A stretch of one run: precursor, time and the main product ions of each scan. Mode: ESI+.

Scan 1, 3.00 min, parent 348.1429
+++ (30-100%): [132.048	244.112	330.121]
++ (5-30%): [70.069	72.086	84.085	86.101	110.076	120.085	129.107	133.053	142.090	173.134	187.112	211.090	248.141	329.117	331.125]

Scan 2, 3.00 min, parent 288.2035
+++ (30-100%): [72.086	129.107]
++ (5-30%): [70.070	84.086	86.101	110.074	120.083	128.111	132.106	143.122	147.118	156.084	169.079	170.099	187.107	215.101	216.106	286.106]

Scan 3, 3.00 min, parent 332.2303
+++ (30-100%): [132.049	173.132	330.123]
++ (5-30%): [72.086	86.102	105.061	110.076	120.085	128.112	129.106	130.091	133.054	136.079	146.063	188.074	216.116	244.111	313.098]

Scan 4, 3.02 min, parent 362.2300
+++ (30-100%): [85.033	86.101	95.090	109.107	120.086	137.100	139.079	165.095	183.111	239.131]
++ (5-30%): [110.078	129.106	136.081	144.105	155.110	166.097	197.084	201.117]

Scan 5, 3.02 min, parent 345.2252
+++ (30-100%): [72.087	86.102	127.090	141.105	142.091	166.091	169.102	187.112	212.095]
++ (5-30%): [84.085	110.077	129.106	186.129	188.111	201.127	203.109	229.122	329.114]

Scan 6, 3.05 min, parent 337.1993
+++ (30-100%): [188.086	322.143]
++ (5-30%): [70.070	86.102	110.076	112.090	120.084	130.089	136.082	147.120	162.106	167.074	175.126	234.128	278.151	289.207	296.163	323.146]

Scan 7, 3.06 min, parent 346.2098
+++ (30-100%): [72.086	86.101	132.106	141.107	187.112	201.127	247.131]
++ (5-30%): [84.087	110.076	120.086	129.107	142.090	155.121	166.089	169.102	183.116	212.096	229.122]

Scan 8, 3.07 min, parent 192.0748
+++ (30-100%): [128.053	146.064]
++ (5-30%): [132.048	147.067]
+ (0-5%): [91.059	104.054	118.069	129.053]

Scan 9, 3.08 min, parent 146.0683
+++ (30-100%): [128.054	129.050]
++ (5-30%): [91.059	105.050	117.062	130.045]
+ (0-5%): [75.028	77.044	95.054	101.042	102.039	118.069	119.054]

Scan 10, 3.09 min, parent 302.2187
+++ (30-100%): [72.086	86.101	132.107	146.063	159.096	188.074	203.142]
++ (5-30%): [84.087	110.076	120.085	130.090	132.087	143.121	144.084	147.117	157.138	170.063	214.103]

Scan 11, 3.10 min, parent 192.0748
+++ (30-100%): [128.054	146.064]
++ (5-30%): [118.069	132.048	147.067]
+ (0-5%): [104.054	129.054]

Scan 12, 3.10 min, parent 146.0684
+++ (30-100%): [128.054	129.050	146.064]
++ (5-30%): [91.059	105.049	117.061	118.068	130.047]
+ (0-5%): [75.029	77.043	95.054	101.044	103.058	119.054]

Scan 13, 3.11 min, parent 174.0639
+++ (30-100%): [128.054	132.048	146.064]
++ (5-30%): [91.059	104.054	118.069	129.052	147.067]
+ (0-5%): [105.050	117.062	130.044	133.053]

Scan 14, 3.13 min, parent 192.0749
+++ (30-100%): [128.054	146.064]
++ (5-30%): [118.069	132.048	147.067]
+ (0-5%): [91.059	104.054	129.054]

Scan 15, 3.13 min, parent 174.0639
+++ (30-100%): [128.054	132.048	146.064]
++ (5-30%): [91.060	104.054	118.068	129.050	133.052	147.070]
+ (0-5%): [95.052	105.048	117.063	130.068]

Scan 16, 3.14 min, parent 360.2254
+++ (30-100%): [72.086	86.101	102.059	132.106	197.132	201.127	243.137]
++ (5-30%): [70.072	84.050	110.075	120.085	136.079	143.121	183.115	185.169	225.127	229.122	244.142]

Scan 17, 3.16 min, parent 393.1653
+++ (30-100%): [216.091	240.091	300.112]
++ (5-30%): [86.102	136.079	204.091	217.095	230.106	241.096	246.102	268.089	272.117	279.136	301.114]
+ (0-5%): [120.085	218.105	241.145	258.100]

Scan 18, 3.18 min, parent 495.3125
+++ (30-100%): [155.122	421.214	452.256	466.272	467.276	478.271]
++ (5-30%): [100.080	112.116	129.143	225.094	229.206	253.089	271.099	324.162	350.177	422.216	453.259	479.274]

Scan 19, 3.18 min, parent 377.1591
+++ (30-100%): [243.091]
++ (5-30%): [120.085	172.091	200.084	216.080	244.093]
+ (0-5%): [86.102	110.075	129.107	136.081	190.099	198.069	222.083	359.138]

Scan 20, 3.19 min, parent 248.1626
+++ (30-100%): [155.122	225.094]
++ (5-30%): [84.085	91.059	103.058	107.053	112.116	113.075	119.053	120.061	129.141	131.054	156.126	179.089	182.076	207.084	210.070	226.097]

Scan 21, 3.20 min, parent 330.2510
+++ (30-100%): [72.085	86.101	185.169]
++ (5-30%): [70.071	84.086	87.105	110.076	120.085	129.107	130.092	143.123	144.084	147.117	151.055	201.124	225.097	231.173	268.133]

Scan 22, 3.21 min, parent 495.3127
+++ (30-100%): [155.122	421.214	452.256	466.272	467.275	478.272]
++ (5-30%): [84.086	100.080	112.116	129.143	225.094	229.206	253.089	271.099	350.177	422.217	453.261	479.276]

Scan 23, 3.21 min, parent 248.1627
+++ (30-100%): [155.122	225.094]
++ (5-30%): [84.086	91.059	103.059	107.053	112.116	113.075	119.053	120.060	131.054	156.125	179.089	182.076	197.101	210.070	211.076	226.097]

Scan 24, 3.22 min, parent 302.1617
+++ (30-100%): [132.085	159.096]
++ (5-30%): [114.059	116.075	130.069	144.085	160.081	160.098	170.063	231.122]
+ (0-5%): [84.087	110.075	115.057	120.085	125.075	133.089	142.069	285.125]

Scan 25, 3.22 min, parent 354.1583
+++ (30-100%): [120.085	130.069	134.064	136.080	150.059	152.074	163.090	225.092	281.133]
++ (5-30%): [86.101	124.078	159.097	207.081	229.126	249.105	275.121	279.118	293.131]

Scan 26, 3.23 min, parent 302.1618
+++ (30-100%): [132.085	159.096]
++ (5-30%): [114.059	116.075	130.069	142.069	144.085	160.099	170.063]
+ (0-5%): [70.071	84.085	86.102	110.075	120.084	125.075	171.076	231.123	285.126]

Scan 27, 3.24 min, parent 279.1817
+++ (30-100%): [86.101	120.085]
++ (5-30%): [121.089	166.091	167.109]
+ (0-5%): [69.075	70.072	84.086	87.104	103.059	130.069	130.092	131.056	136.082	144.084	170.061	191.075	262.140]

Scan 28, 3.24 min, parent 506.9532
+++ (30-100%): [86.102	134.064	177.107	195.079	221.095	245.151	289.142	342.170	374.195]
++ (5-30%): [136.080	151.091	167.084	179.085	224.107	257.119	267.100	317.138	392.205]

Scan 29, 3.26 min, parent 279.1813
+++ (30-100%): [86.101	120.085]
++ (5-30%): [69.076	87.105	163.079	166.090	191.074]
+ (0-5%): [84.086	103.057	110.075	121.087	130.072	130.093	146.065	159.095]

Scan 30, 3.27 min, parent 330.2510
+++ (30-100%): [72.086	171.153]
++ (5-30%): [86.101	110.076	130.089	132.104	172.155	173.133	185.171	199.148	225.094	231.173]
+ (0-5%): [84.087	120.086	133.107	136.079	159.098	200.149]

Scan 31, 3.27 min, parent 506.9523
+++ (30-100%): [86.101	136.079	151.090	177.106	195.080	221.095	245.153	267.101	289.143	342.169	374.193]
++ (5-30%): [167.085	180.070	201.127	239.107	257.118	317.137	392.205]

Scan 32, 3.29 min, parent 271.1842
+++ (30-100%): [107.054	112.116	150.071	155.122	191.074]
++ (5-30%): [84.086	108.058	113.075	121.068	129.143	133.069	134.076	135.048	148.056	151.077	163.079	165.094	206.122]

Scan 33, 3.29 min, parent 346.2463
+++ (30-100%): [187.148]
++ (5-30%): [86.101	101.075	110.076	120.084	142.126	143.123	188.151	215.142]
+ (0-5%): [74.065	84.052	84.085	107.090	124.117	136.081	156.082	159.093	169.138]

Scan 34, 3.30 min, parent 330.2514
+++ (30-100%): [86.101	173.132]
++ (5-30%): [72.086	84.086	107.053	110.076	120.084	121.069	128.110	130.087	132.104	149.064	155.122	159.094	171.153	174.137	225.095	229.204]

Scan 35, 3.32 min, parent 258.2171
+++ (30-100%): [222.189	240.199]
++ (5-30%): [223.192	241.202]
+ (0-5%): [70.071	81.075	95.090	110.075	120.085	121.105	123.121]

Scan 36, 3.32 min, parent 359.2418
+++ (30-100%): [86.101	141.106	155.122	166.090	183.117	187.112	200.142	212.095]
++ (5-30%): [110.074	120.086	129.106	132.084	132.105	159.095	201.127	228.138	229.123	246.146]

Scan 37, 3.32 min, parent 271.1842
+++ (30-100%): [107.054	112.116	150.072	155.122	191.074]
++ (5-30%): [84.086	108.058	113.075	121.069	129.143	135.048	148.055	151.077	163.080	165.095	206.122	211.040	212.178]

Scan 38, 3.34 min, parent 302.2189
+++ (30-100%): [86.101	143.122]
++ (5-30%): [87.105	110.076	120.086	132.106	144.126	171.118	189.127	218.158]
+ (0-5%): [69.075	102.097	137.066	159.096	202.114	208.994	216.124	228.092]

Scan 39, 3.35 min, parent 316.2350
+++ (30-100%): [86.102	157.137	188.075]
++ (5-30%): [70.072	87.106	110.076	120.085	132.105	146.064	158.143	159.098	170.067	185.132	189.079	203.145	205.102]
+ (0-5%): [136.081	287.123]

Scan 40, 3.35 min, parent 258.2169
+++ (30-100%): [222.189	240.199]
++ (5-30%): [241.204]
+ (0-5%): [70.071	81.075	84.088	95.089	109.105	110.077	112.115	120.085	140.114	147.121	155.124	223.192	225.095	251.075]

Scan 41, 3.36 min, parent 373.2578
+++ (30-100%): [84.049	86.101	132.106	196.148	197.132	214.158	242.153]
++ (5-30%): [83.065	101.076	110.075	120.084	129.071	131.123	141.069	152.112	224.144	225.127	243.136]

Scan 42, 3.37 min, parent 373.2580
+++ (30-100%): [86.102	132.106	197.132	242.153	243.137]
++ (5-30%): [84.049	101.076	110.075	120.084	129.069	131.122	152.112	196.148	198.133	208.100	214.158	215.142	225.129]

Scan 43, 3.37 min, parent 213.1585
+++ (30-100%): [93.075	135.121]
++ (5-30%): [79.058	81.076	91.058	95.090	97.069	105.072	107.089	133.106	135.086	136.125	149.134	177.130]
+ (0-5%): [95.053	105.043	151.115	153.133]

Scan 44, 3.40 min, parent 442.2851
+++ (30-100%): [206.121]
++ (5-30%): [107.054	205.137	207.124	220.136	276.210	277.195	294.220	425.246]
+ (0-5%): [72.086	112.116	149.064	223.148	278.198	295.224	426.249]

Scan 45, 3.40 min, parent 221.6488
+++ (30-100%): [107.054	162.059]
++ (5-30%): [108.058	116.054	134.064	144.049	163.062	206.121]
+ (0-5%): [72.086	100.081	105.050	121.069	148.043	149.062]

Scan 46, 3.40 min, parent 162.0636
+++ (30-100%): [89.043	116.054	144.049]
++ (5-30%): [117.057	120.048	134.065	145.052]
+ (0-5%): [90.041	92.055	94.069	105.048	107.054	129.048	135.068	154.044]

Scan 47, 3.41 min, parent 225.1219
+++ (30-100%): [162.059	163.062]
++ (5-30%): [91.058	107.054	108.058	117.057	119.089	134.066	135.068	137.099	144.049	145.052	164.065	167.076]
+ (0-5%): [107.088	133.108	146.055	206.117]

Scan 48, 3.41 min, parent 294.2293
+++ (30-100%): [107.053	206.120]
++ (5-30%): [72.085	86.101	110.075	120.084	134.098	149.063	163.091	181.101	182.104	207.123	248.132	277.192]
+ (0-5%): [136.078	137.064	177.018	213.101]

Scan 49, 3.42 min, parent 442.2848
+++ (30-100%): [206.121]
++ (5-30%): [72.086	107.053	205.137	207.124	220.136	276.210	277.194	294.220	425.245]
+ (0-5%): [112.116	149.063	223.147	278.197	426.249]

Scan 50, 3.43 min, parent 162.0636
+++ (30-100%): [89.044	116.054	144.048]
++ (5-30%): [92.055	94.069	117.059	120.049	134.065]
+ (0-5%): [90.047	95.056	105.049	117.036	118.068	130.069	131.075	143.077	145.051]

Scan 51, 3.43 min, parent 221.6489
+++ (30-100%): [107.053	162.058]
++ (5-30%): [116.053	134.064	144.048	148.043	163.061	206.120]
+ (0-5%): [72.086	105.049	108.057]

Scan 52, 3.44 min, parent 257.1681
+++ (30-100%): [112.117	155.121	225.095	251.073]
++ (5-30%): [84.086	107.053	110.103	113.075	119.053	123.047	129.143	131.053	135.048	156.125	182.077	223.077	226.096	252.078]

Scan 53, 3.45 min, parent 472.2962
+++ (30-100%): [206.121	236.131]
++ (5-30%): [72.086	137.064	205.137	207.124	220.136	235.147	237.135	250.147	276.210	277.194	294.221	306.220	307.206	324.231	455.257	456.259]

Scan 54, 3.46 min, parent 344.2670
+++ (30-100%): [86.101	185.169]
++ (5-30%): [70.071	72.087	87.105	110.076	132.105	183.151	187.147	213.164	229.157	245.190]
+ (0-5%): [120.084	129.106	130.093	169.137	186.171	230.159]

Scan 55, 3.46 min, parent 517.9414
+++ (30-100%): [86.101	130.069	159.095	177.106	195.080	221.095	289.142	342.166	374.196	392.208]
++ (5-30%): [110.074	134.067	136.079	160.098	180.069	201.126	257.115	317.135]

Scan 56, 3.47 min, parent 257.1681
+++ (30-100%): [112.116	129.142	155.121	186.105	225.095	251.073]
++ (5-30%): [84.086	91.058	107.053	110.076	110.103	113.075	135.048	182.077	214.101	223.079	226.097	240.199]

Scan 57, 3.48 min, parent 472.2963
+++ (30-100%): [206.121	236.131]
++ (5-30%): [72.086	107.053	137.064	205.137	207.124	220.136	235.147	237.134	250.146	276.210	277.194	294.220	306.220	307.205	324.231	455.257]

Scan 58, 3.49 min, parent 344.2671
+++ (30-100%): [86.101	185.168	229.157]
++ (5-30%): [70.071	72.086	84.085	110.076	119.089	129.106	130.069	137.100	166.064	173.135	183.153	187.148	213.165	266.044	298.077]

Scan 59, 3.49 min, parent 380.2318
+++ (30-100%): [86.101	187.147]
++ (5-30%): [74.065	101.076	110.076	120.086	142.127	143.123	145.105	166.090	188.151	215.143	267.138	289.203	290.210	378.217]
+ (0-5%): [136.081	253.166]

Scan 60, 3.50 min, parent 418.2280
+++ (30-100%): [130.069	132.085	159.096	170.064]
++ (5-30%): [86.101	124.044	132.105	133.087	134.064	142.070	151.091	160.099	177.106	180.070	195.080	221.096	257.115	289.142]

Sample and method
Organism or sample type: Mus musculus
Acquired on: impact
Run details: time: day 49 post-infection; treatment: uninfected control; method: LC-MS C18 positive ESI, maXis Impact; infection phase: post; health: healthy; extract: 50% methanol; material: feces; latitude and longitude as deposited: 32.84 N, 117.26 W
Accession: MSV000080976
